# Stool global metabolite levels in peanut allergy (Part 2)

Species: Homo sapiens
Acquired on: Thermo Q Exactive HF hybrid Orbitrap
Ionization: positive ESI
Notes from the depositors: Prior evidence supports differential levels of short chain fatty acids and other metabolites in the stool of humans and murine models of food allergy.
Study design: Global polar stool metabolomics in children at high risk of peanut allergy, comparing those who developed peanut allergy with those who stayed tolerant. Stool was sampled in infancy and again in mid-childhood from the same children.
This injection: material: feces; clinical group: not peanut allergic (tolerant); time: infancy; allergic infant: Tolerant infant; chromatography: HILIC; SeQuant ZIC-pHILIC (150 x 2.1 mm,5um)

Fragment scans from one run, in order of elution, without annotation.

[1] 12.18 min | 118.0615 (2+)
<moz>55.030 72.056 72.082 73.040 76.040 100.051 101.035 101.060 118.061</moz>
<h>101 752 28 274 766 34 516 41 1000</h>

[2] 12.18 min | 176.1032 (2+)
<moz>70.066 76.040 84.045 101.024 112.040 113.071 114.055 115.087 116.071 130.050 158.045 159.077 176.103</moz>
<h>639 25 33 20 52 262 45 107 51 22 36 1000 95</h>

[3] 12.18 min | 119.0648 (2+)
<moz>56.033 72.056 73.041 73.053 73.060 73.085 74.044 75.108 76.040 77.043 77.943 78.283 78.408 81.863 85.596 85.743 102.032 102.038 102.063 103.707 107.875 119.066</moz>
<h>55 286 101 182 452 36 185 27 437 573 31 33 34 27 28 26 80 564 33 28 37 1000</h>

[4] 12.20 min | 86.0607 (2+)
<moz>68.050 69.034 86.061</moz>
<h>52 1000 549</h>

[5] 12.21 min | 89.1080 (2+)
<moz>72.045 72.082</moz>
<h>29 1000</h>

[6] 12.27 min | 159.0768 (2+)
<moz>70.066 86.061 113.071 114.055 115.087 116.071 118.062 142.122 159.077</moz>
<h>1000 32 662 139 74 33 34 27 299</h>

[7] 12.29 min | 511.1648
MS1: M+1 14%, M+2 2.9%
<moz>365.106 511.164</moz>
<h>74 1000</h>

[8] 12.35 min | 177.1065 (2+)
<moz>70.066 71.069 76.139 79.489 86.868 113.071 114.075 115.059 116.090 117.074 159.076 160.080 177.106</moz>
<h>319 396 22 21 23 62 200 48 62 38 79 1000 60</h>

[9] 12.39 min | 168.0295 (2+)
<moz>66.035 78.035 94.029 96.045 112.040 122.024 124.039 131.671 140.034 150.019 168.029</moz>
<h>15 30 207 29 14 32 57 12 473 71 1000</h>

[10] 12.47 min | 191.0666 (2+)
<moz>70.030 72.857 72.869 72.897 72.912 74.024 75.965 76.040 79.302 79.326 79.345 79.393 79.443 82.909 86.719 88.040 145.061 154.216 154.231 173.056 191.066</moz>
<h>618 24 29 21 23 428 23 817 23 23 22 22 20 29 20 84 1000 25 22 26 396</h>

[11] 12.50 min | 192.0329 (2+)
<moz>58.996 79.408 86.363 86.991 88.040 100.022 105.001 146.027 146.064 192.033</moz>
<h>200 28 22 56 173 170 101 1000 26 181</h>

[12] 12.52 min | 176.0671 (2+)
<moz>70.066 74.025 88.040 113.071 114.055 115.087 116.071 131.045 134.045 159.076 176.067</moz>
<h>626 32 70 272 41 101 52 31 53 1000 233</h>

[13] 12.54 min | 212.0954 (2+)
<moz>58.066 59.050 72.082 88.076 90.092 123.011 168.069 212.095</moz>
<h>55 11 42 23 26 29 10 1000</h>

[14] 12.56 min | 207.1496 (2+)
<moz>72.082 73.066 78.729 91.055 120.081 190.123 207.150</moz>
<h>350 54 21 408 31 1000 682</h>

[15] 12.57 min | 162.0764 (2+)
<moz>58.935 60.045 69.035 75.022 78.236 78.272 84.045 85.029 85.575 85.612 86.362 93.919 96.045 96.224 97.029 98.061 102.056 107.877 115.039 127.039 144.066 162.076</moz>
<h>59 77 226 60 58 55 261 54 66 71 57 60 244 57 947 91 91 70 289 334 974 1000</h>

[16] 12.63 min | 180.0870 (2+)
<moz>56.966 58.933 69.035 70.696 72.955 75.883 76.028 79.218 86.361 86.547 86.753 96.045 97.029 97.992 107.875 115.040 127.040 132.224 144.066 145.051 154.216 162.076</moz>
<h>180 28 42 29 32 28 32 28 31 31 40 37 144 85 31 28 43 32 301 28 31 1000</h>

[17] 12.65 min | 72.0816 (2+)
<moz>55.055 57.058 58.937 72.082 75.284 78.587 78.591 78.612 78.618 78.657 78.700 78.707 85.891 85.972 86.028 86.364</moz>
<h>18 7 5 1000 8 6 7 5 6 7 6 6 5 8 6 6</h>

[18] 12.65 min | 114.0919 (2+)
<moz>55.055 68.050 69.071 69.538 72.081 72.468 75.481 75.588 78.827 78.908 78.919 79.055 82.451 82.456 86.122 86.244 86.364 96.082 104.278 104.387 114.092 131.685</moz>
<h>15 13 60 15 24 16 14 17 13 19 15 76 15 15 13 14 14 21 13 14 1000 15</h>

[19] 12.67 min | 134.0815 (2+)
<moz>55.019 56.050 67.183 70.066 72.867 76.029 76.034 76.041 79.223 79.249 79.329 79.409 86.639 86.758 90.844 96.228 98.061 99.045 99.931 107.885 116.071 132.162</moz>
<h>199 242 58 201 60 56 58 71 63 60 55 63 62 63 56 56 1000 55 57 61 376 56</h>

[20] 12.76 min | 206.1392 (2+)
<moz>79.163 79.253 86.620 87.045 120.102 154.000 184.487 206.139</moz>
<h>21 21 24 1000 55 25 20 454</h>

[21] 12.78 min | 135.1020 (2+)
<moz>72.494 72.532 73.066 75.575 75.598 75.613 77.946 78.897 78.906 78.921 78.925 78.975 78.980 78.996 86.365 86.376 90.320 96.226 104.367 104.450 107.884 121.788</moz>
<h>219 215 1000 232 224 272 219 215 275 310 280 310 252 287 362 236 215 215 211 253 262 225</h>

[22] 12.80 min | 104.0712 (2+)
<moz>58.066 69.034 86.061 87.045 104.071</moz>
<h>25 295 279 1000 85</h>

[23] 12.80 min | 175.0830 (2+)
<moz>60.056 70.029 70.066 78.251 78.264 78.282 78.312 81.830 85.474 87.056 89.586 93.932 99.008 107.884 112.051 115.051 116.035 131.867 133.061 157.071 158.056 175.085</moz>
<h>1000 138 104 48 38 38 40 46 41 391 41 45 71 57 54 40 73 43 48 40 387 798</h>

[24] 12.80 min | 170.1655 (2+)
<moz>55.055 70.701 71.061 74.750 74.781 74.870 77.945 77.949 78.047 78.063 78.135 78.159 78.163 85.399 88.088 89.372 96.233 98.248 131.535 143.023 159.731 170.165</moz>
<h>40 11 66 11 11 12 11 12 13 11 11 14 13 12 48 13 12 11 12 11 11 1000</h>

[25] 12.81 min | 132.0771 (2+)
<moz>54.127 68.050 69.071 78.737 86.061 86.067 86.097 86.122 90.056 132.077 152.921</moz>
<h>21 59 24 21 161 23 315 20 1000 958 28</h>

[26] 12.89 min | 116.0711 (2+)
<moz>70.066 116.071</moz>
<h>1000 305</h>

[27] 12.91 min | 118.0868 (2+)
<moz>55.055 56.050 58.937 72.056 72.082 75.943 76.040 77.944 79.082 79.093 79.163 79.202 79.281 82.066 82.874 86.454 100.076 101.035 101.060 107.882 118.087 129.319</moz>
<h>166 41 30 122 1000 35 118 36 35 31 34 36 34 31 37 30 105 62 53 31 334 31</h>

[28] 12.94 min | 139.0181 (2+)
<moz>56.966 57.197 64.413 72.741 72.758 72.866 75.817 77.771 77.794 79.218 79.238 79.317 79.562 82.802 86.562 86.577 96.218 99.743 121.778 127.853 132.085 137.394</moz>
<h>1000 206 192 194 200 242 228 208 203 227 263 233 249 223 226 228 198 198 210 202 213 205</h>

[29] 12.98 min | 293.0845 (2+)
<moz>71.978 75.141 78.370 78.395 78.494 81.987 82.034 85.616 85.647 85.682 86.362 103.701 121.789 138.568 159.068 184.481 293.084</moz>
<h>6 6 6 6 7 5 5 6 5 6 5 5 5 5 5 6 1000</h>

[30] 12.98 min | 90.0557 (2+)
<moz>55.085 58.228 58.936 69.370 70.062 70.698 72.082 72.267 73.085 77.945 78.681 78.699 78.707 79.146 82.301 85.942 90.056</moz>
<h>61 61 80 104 71 59 1000 81 731 67 75 76 70 70 76 70 248</h>

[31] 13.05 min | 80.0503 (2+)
<moz>53.039 80.050</moz>
<h>14 1000</h>

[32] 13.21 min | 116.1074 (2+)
<moz>58.066 59.074 70.066 116.107</moz>
<h>213 141 898 1000</h>

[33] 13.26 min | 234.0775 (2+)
<moz>72.671 75.729 75.797 75.884 79.129 79.153 79.174 79.221 82.679 82.684 84.082 86.592 90.550 104.590 107.870 110.070 112.074 129.102 144.993 217.088 217.109 234.077</moz>
<h>30 27 64 30 39 35 29 27 35 27 144 29 28 27 29 28 121 34 563 36 47 1000</h>

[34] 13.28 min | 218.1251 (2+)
<moz>60.057 70.066 72.082 84.045 113.072 116.071 130.098 158.093 175.119 200.140 201.099 218.125</moz>
<h>96 568 40 21 41 67 35 76 1000 79 190 756</h>

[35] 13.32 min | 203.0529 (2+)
<moz>58.935 72.731 75.814 75.884 79.098 79.102 79.145 79.171 79.193 82.757 86.359 86.453 86.502 86.531 90.596 107.877 108.576 121.784 129.139 154.016 161.657 203.052</moz>
<h>43 43 66 43 47 42 53 51 52 43 42 44 40 49 44 60 38 43 48 53 39 1000</h>

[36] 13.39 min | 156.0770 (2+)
<moz>56.050 82.053 83.061 93.045 95.061 110.072 156.077</moz>
<h>24 43 160 101 71 1000 371</h>

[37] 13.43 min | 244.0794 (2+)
<moz>203.053</moz>
<h>1000</h>

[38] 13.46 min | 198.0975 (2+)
<moz>69.597 72.438 72.449 72.527 72.582 72.603 75.645 77.936 78.855 78.860 78.881 78.936 78.970 78.990 79.026 82.518 86.357 86.409 94.727 107.869 122.877 162.109</moz>
<h>679 705 751 683 685 678 751 778 709 958 656 809 926 830 737 910 1000 611 642 878 687 617</h>

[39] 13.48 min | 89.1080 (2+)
<moz>72.082</moz>
<h>1000</h>

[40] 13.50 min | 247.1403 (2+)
<moz>58.936 69.046 70.066 72.082 78.779 87.056 90.055 96.226 114.067 115.087 116.071 124.088 132.077 133.097 158.092 159.076 202.119 209.402 229.129 247.140</moz>
<h>14 16 609 15 15 14 20 14 17 45 182 42 104 92 63 77 72 14 51 1000</h>

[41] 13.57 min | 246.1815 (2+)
<moz>55.055 58.066 58.934 70.066 72.046 72.082 77.940 78.545 84.081 94.245 100.040 101.024 112.113 129.139 146.165 154.087 172.097 189.123 228.170 229.155 229.178 246.181</moz>
<h>10 48 8 20 7 45 7 7 122 7 29 10 47 19 57 7 54 20 8 142 8 1000</h>

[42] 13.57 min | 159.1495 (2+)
<moz>57.035 69.071 72.082 86.061 86.097 86.368 103.123 142.123 153.448 159.149</moz>
<h>29 72 50 121 972 22 52 620 25 1000</h>

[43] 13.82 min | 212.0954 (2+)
<moz>58.066 59.050 72.082 88.076 90.092 123.011 168.069 212.095</moz>
<h>45 7 35 12 28 26 10 1000</h>

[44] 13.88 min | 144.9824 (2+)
<moz>58.936 62.930 72.686 72.730 72.832 75.912 75.925 75.964 77.814 77.942 79.140 79.251 79.260 79.306 82.751 82.838 90.725 94.970 99.661 121.785 121.967 144.982</moz>
<h>37 389 36 38 37 36 36 39 39 40 40 36 49 41 40 38 38 40 36 43 1000 117</h>

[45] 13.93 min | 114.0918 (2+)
<moz>55.055 68.050 69.071 70.695 72.191 75.182 75.243 77.790 78.527 78.532 78.608 79.055 85.838 85.850 85.919 85.934 85.948 96.082 97.065 98.954 107.878 114.092</moz>
<h>16 13 51 14 12 12 12 14 12 13 12 75 14 16 13 13 14 65 12 12 15 1000</h>

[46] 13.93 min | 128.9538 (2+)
<moz>58.935 62.983 75.488 77.942 78.783 78.801 78.832 78.838 82.343 82.349 83.061 86.128 86.193 86.364 90.175 94.681 96.221 99.793 107.877 121.786 128.954 131.554</moz>
<h>31 234 29 37 31 33 29 41 43 33 53 35 36 33 38 34 30 39 31 33 1000 33</h>

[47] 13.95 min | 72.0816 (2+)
<moz>55.055 62.472 64.411 66.920 66.938 67.009 69.686 69.772 72.082 75.743 75.836 79.028 79.061 79.116 79.140 82.622</moz>
<h>9 5 5 6 6 6 6 7 1000 8 6 6 5 6 7 5</h>

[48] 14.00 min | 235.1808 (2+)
<moz>58.066 86.097 235.181</moz>
<h>52 1000 492</h>

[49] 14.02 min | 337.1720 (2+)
<moz>60.057 70.066 71.050 72.082 84.081 97.077 100.076 112.077 112.087 114.103 130.098 131.129 153.950 158.093 173.140 175.119 217.130 242.103 257.161 260.114 319.161 337.172</moz>
<h>48 265 19 53 32 9 9 10 66 32 22 8 8 10 32 63 10 9 49 23 45 1000</h>

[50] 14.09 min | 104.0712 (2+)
<moz>58.066 69.034 86.061 87.045 104.071</moz>
<h>92 271 299 1000 132</h>

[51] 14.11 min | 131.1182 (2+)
<moz>58.947 64.873 69.784 69.821 75.758 75.835 75.853 75.912 79.108 79.178 79.189 79.206 79.227 82.743 82.790 86.060 86.362 96.222 99.698 114.092 131.118 142.317</moz>
<h>22 23 26 23 26 27 26 23 28 25 30 25 27 20 33 39 28 25 24 1000 43 21</h>

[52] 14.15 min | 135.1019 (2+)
<moz>58.932 64.375 69.736 72.673 72.709 72.739 73.066 75.795 75.866 79.132 79.137 79.170 79.174 79.198 79.203 82.761 86.355 86.530 86.536 95.013 107.870 138.555</moz>
<h>222 204 306 253 217 330 1000 254 305 210 215 250 255 218 319 270 253 198 254 234 273 295</h>

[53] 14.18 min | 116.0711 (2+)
<moz>70.066 116.071 121.788</moz>
<h>1000 220 20</h>

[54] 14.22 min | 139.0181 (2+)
<moz>56.966 65.005 67.046 69.788 72.728 72.736 72.780 75.755 75.853 79.190 79.237 79.248 82.787 82.813 86.596 86.619 99.709 99.760 104.589 122.391 154.007 154.021</moz>
<h>1000 209 223 280 206 227 265 219 237 323 241 240 271 246 271 220 214 224 212 220 314 345</h>

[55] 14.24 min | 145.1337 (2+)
<moz>57.035 69.765 72.082 72.700 72.704 75.786 75.825 75.830 77.945 79.114 79.139 79.161 79.165 79.178 82.616 82.717 82.722 86.061 86.498 121.967 128.107 145.134</moz>
<h>29 27 469 31 30 34 24 36 26 36 29 47 28 36 27 29 30 128 30 49 1000 256</h>

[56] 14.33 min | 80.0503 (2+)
<moz>53.039 80.050</moz>
<h>15 1000</h>

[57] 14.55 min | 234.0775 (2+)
<moz>58.933 72.770 72.778 74.072 75.930 77.939 79.152 79.172 79.242 79.266 79.300 86.595 90.668 94.971 102.067 107.875 112.074 144.993 154.010 193.096 217.109 234.077</moz>
<h>28 25 24 26 32 27 29 28 29 27 24 27 32 25 289 39 147 733 27 31 26 1000</h>

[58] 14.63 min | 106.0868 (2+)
<moz>58.933 60.045 64.410 69.745 70.066 71.050 72.665 72.681 75.845 77.939 79.040 79.084 79.142 79.164 79.172 82.661 82.699 86.500 88.076 90.570 96.219 106.087</moz>
<h>104 458 92 97 497 1000 88 99 85 102 87 81 98 89 87 83 99 114 918 93 84 624</h>

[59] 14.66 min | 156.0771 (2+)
<moz>81.046 82.053 83.061 93.045 95.061 110.072 156.077</moz>
<h>20 21 151 88 62 1000 338</h>

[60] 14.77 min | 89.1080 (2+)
<moz>72.082</moz>
<h>1000</h>

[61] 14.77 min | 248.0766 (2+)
<moz>56.050 72.524 73.029 75.646 78.878 84.045 85.029 86.178 86.360 101.024 102.056 121.784 130.050 131.588 138.055 148.060 166.050 184.060 202.071 212.055 230.066 248.077</moz>
<h>163 53 79 70 50 709 49 60 57 309 392 67 1000 51 441 356 378 347 208 333 461 174</h>

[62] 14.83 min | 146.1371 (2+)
<moz>70.074 73.048 73.085 76.033 76.048 79.221 79.271 79.310 79.318 79.388 79.394 86.097 86.364 86.638 86.780 87.100 96.225 121.787 129.111 132.095 146.138 154.018</moz>
<h>57 58 196 64 64 55 70 54 60 60 59 277 89 54 57 648 52 60 1000 55 747 59</h>

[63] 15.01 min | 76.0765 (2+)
<moz>58.066 69.752 72.758 76.077 79.223</moz>
<h>1000 21 23 107 21</h>
